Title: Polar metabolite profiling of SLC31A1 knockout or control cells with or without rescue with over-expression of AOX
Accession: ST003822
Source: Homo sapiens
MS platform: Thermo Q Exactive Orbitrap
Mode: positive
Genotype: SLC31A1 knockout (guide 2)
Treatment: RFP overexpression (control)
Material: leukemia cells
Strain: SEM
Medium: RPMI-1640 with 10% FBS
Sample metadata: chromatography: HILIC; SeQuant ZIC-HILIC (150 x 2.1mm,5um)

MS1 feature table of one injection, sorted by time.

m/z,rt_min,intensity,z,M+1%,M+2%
462.090,8.47,5.6e4,-,-,-
430.134,8.47,4.4e4,-,-,-
132.060,8.49,3.2e5,-,-,-
524.161,8.49,1.8e5,1,27,-
424.144,8.49,1.3e5,-,-,-
305.097,8.49,1.2e5,-,-,-
132.081,8.49,9.4e4,-,-,-
343.043,8.49,8.7e4,-,-,-
379.043,8.49,7.8e4,-,-,-
532.132,8.49,7.1e4,-,-,-
179.037,8.49,6.8e4,-,-,-
475.047,8.49,6.6e4,-,-,-
530.172,8.49,6.0e4,-,-,-
505.118,8.49,5.9e4,-,-,-
379.029,8.49,4.9e4,-,-,-
115.123,8.49,4.9e4,-,-,-
150.027,8.49,4.8e4,-,-,-
219.134,8.49,4.5e4,-,-,-
138.066,8.49,4.4e4,-,-,-
133.063,8.52,2.6e5,-,-,-
568.148,8.52,1.3e5,-,-,-
293.010,8.52,1.1e5,-,-,-
510.144,8.52,8.1e4,-,-,-
358.071,8.52,6.8e4,-,-,-
384.092,8.52,6.8e4,-,-,-
141.139,8.52,6.0e4,-,-,-
138.091,8.52,5.6e4,-,-,-
322.123,8.52,5.0e4,-,-,-
176.092,8.54,2.5e5,-,-,-
367.037,8.54,1.2e5,-,-,-
540.156,8.54,7.7e4,-,-,-
306.099,8.54,6.4e4,-,-,-
167.092,8.54,6.0e4,-,-,-
164.091,8.57,2.7e5,-,-,-
124.999,8.57,2.2e5,-,-,-
304.113,8.57,1.3e5,-,-,-
375.197,8.57,1.2e5,-,-,-
157.074,8.57,8.7e4,-,-,-
98.984,8.57,8.4e4,-,-,-
371.040,8.57,8.0e4,-,-,-
